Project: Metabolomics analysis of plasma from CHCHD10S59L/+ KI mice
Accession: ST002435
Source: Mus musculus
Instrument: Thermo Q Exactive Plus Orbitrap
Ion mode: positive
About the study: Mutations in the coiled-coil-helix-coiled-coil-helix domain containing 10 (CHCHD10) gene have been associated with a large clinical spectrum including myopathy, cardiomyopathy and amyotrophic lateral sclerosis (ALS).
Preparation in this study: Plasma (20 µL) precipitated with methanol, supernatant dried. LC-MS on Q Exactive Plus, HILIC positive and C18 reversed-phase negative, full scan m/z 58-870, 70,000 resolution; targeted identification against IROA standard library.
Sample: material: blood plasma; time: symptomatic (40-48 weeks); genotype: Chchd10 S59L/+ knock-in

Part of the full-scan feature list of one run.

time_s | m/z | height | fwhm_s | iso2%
422 | 86.097 | 1.1e6 | 8 | -
422 | 850.576 | 1.3e6 | 4 | -
422 | 818.513 | 1.3e6 | 4 | -
423 | 768.593 | 1.8e6 | 4 | -
423 | 122.097 | 1.7e6 | 1 | -
423 | 83.061 | 1.6e6 | 2 | -
423 | 125.000 | 5.4e5 | 4 | -
423 | 838.576 | 5.7e5 | 4 | -
423 | 74.097 | 5.3e5 | 2 | -
424 | 98.985 | 7.3e5 | 4 | -
425 | 834.589 | 9.5e5 | 5 | -
425 | 802.630 | 8.9e5 | 5 | -
425 | 122.097 | 1.8e6 | 1 | -
425 | 83.061 | 1.4e6 | 1 | -
425 | 61.041 | 5.0e5 | 2 | -
425 | 801.623 | 2.4e6 | 5 | -
425 | 832.573 | 3.9e5 | 7 | -
426 | 798.603 | 1.0e6 | 5 | -
426 | 242.926 | 5.2e5 | 6 | -
426 | 83.061 | 1.6e6 | 2 | -
427 | 125.000 | 1.8e6 | 3 | -
427 | 170.118 | 8.7e5 | 17 | -
427 | 147.085 | 5.3e5 | 10 | -
428 | 98.985 | 1.2e6 | 3 | -
428 | 827.568 | 1.1e6 | 2 | -
428 | 770.609 | 6.0e5 | 4 | -
428 | 122.097 | 1.8e6 | 6 | -
428 | 173.092 | 7.1e5 | 12 | -
428 | 151.116 | 6.9e5 | 21 | -
428 | 86.061 | 6.8e5 | 32 | -
429 | 106.087 | 1.6e6 | 1 | -
429 | 343.296 | 1.5e6 | 4 | -
430 | 125.000 | 1.8e6 | 1 | -
430 | 381.252 | 7.7e5 | 4 | -
430 | 770.572 | 1.8e6 | 4 | -
430 | 810.545 | 8.6e5 | 4 | 51
430 | 286.177 | 5.8e5 | 11 | -
431 | 808.571 | 2.0e6 | 2 | -
431 | 866.529 | 4.3e5 | 4 | -
431 | 158.082 | 1.9e6 | 68 | -
431 | 106.087 | 1.6e6 | 3 | -
431 | 171.150 | 4.9e5 | 28 | -
431 | 162.076 | 1.4e6 | 31 | -
431 | 149.101 | 1.1e6 | 36 | -
431 | 112.076 | 6.6e5 | 31 | -
431 | 207.106 | 6.4e5 | 67 | -
432 | 98.985 | 2.0e6 | 5 | -
432 | 83.061 | 1.2e6 | 2 | -
432 | 789.548 | 4.1e5 | 5 | -
432 | 150.059 | 5.5e5 | 3 | -
432 | 185.077 | 4.8e5 | 6 | -
432 | 174.077 | 8.0e5 | 19 | -
432 | 764.601 | 5.3e5 | 6 | -
432 | 192.069 | 4.2e5 | 72 | -
433 | 864.516 | 7.9e5 | 4 | -
433 | 172.134 | 5.9e5 | 15 | -
433 | 769.562 | 4.4e5 | 3 | -
433 | 795.516 | 4.1e5 | 7 | -
433 | 179.111 | 1.7e6 | 75 | -
433 | 144.066 | 1.6e6 | 19 | -
433 | 820.552 | 6.7e5 | 4 | -
433 | 759.122 | 4.8e5 | 1 | -
433 | 125.000 | 2.8e6 | 5 | -
433 | 106.087 | 1.5e6 | 1 | -
433 | 781.056 | 4.8e5 | 2 | -
433 | 789.043 | 4.1e5 | 3 | -
434 | 72.082 | 5.5e5 | 15 | -
434 | 824.583 | 4.4e5 | 5 | -
434 | 746.608 | 2.5e6 | 4 | 16
434 | 744.593 | 1.8e6 | 3 | -
434 | 826.600 | 6.3e5 | 5 | -
434 | 794.512 | 8.7e5 | 7 | -
435 | 61.041 | 5.8e5 | 7 | -
435 | 744.557 | 2.8e6 | 3 | -
435 | 748.584 | 5.7e5 | 4 | -
435 | 802.597 | 2.7e6 | 11 | 17
435 | 74.097 | 5.0e5 | 5 | -
436 | 770.512 | 1.6e6 | 4 | -
436 | 274.874 | 4.0e5 | 16 | -
437 | 822.566 | 9.6e5 | 6 | -
437 | 771.516 | 7.9e5 | 3 | -
437 | 86.061 | 5.9e5 | 5 | -
437 | 61.041 | 4.3e5 | 2 | -
437 | 838.537 | 1.1e6 | 4 | -
437 | 854.533 | 7.8e5 | 4 | 24
437 | 754.539 | 4.6e5 | 4 | -
437 | 730.541 | 1.5e6 | 5 | -
437 | 773.530 | 8.3e5 | 4 | 11
437 | 74.097 | 5.8e5 | 2 | -
437 | 400.795 | 4.2e5 | 3 | -
438 | 90.092 | 4.7e5 | 6 | -
438 | 772.527 | 1.9e6 | 4 | -
438 | 836.518 | 4.9e5 | 5 | -
438 | 815.566 | 2.1e6 | 8 | -
439 | 74.097 | 5.7e5 | 1 | -
439 | 777.585 | 4.3e5 | 5 | -
439 | 796.554 | 1.4e6 | 5 | -
439 | 828.542 | 1.0e6 | 10 | -
439 | 720.593 | 8.6e5 | 4 | 11
439 | 812.548 | 9.0e5 | 6 | -
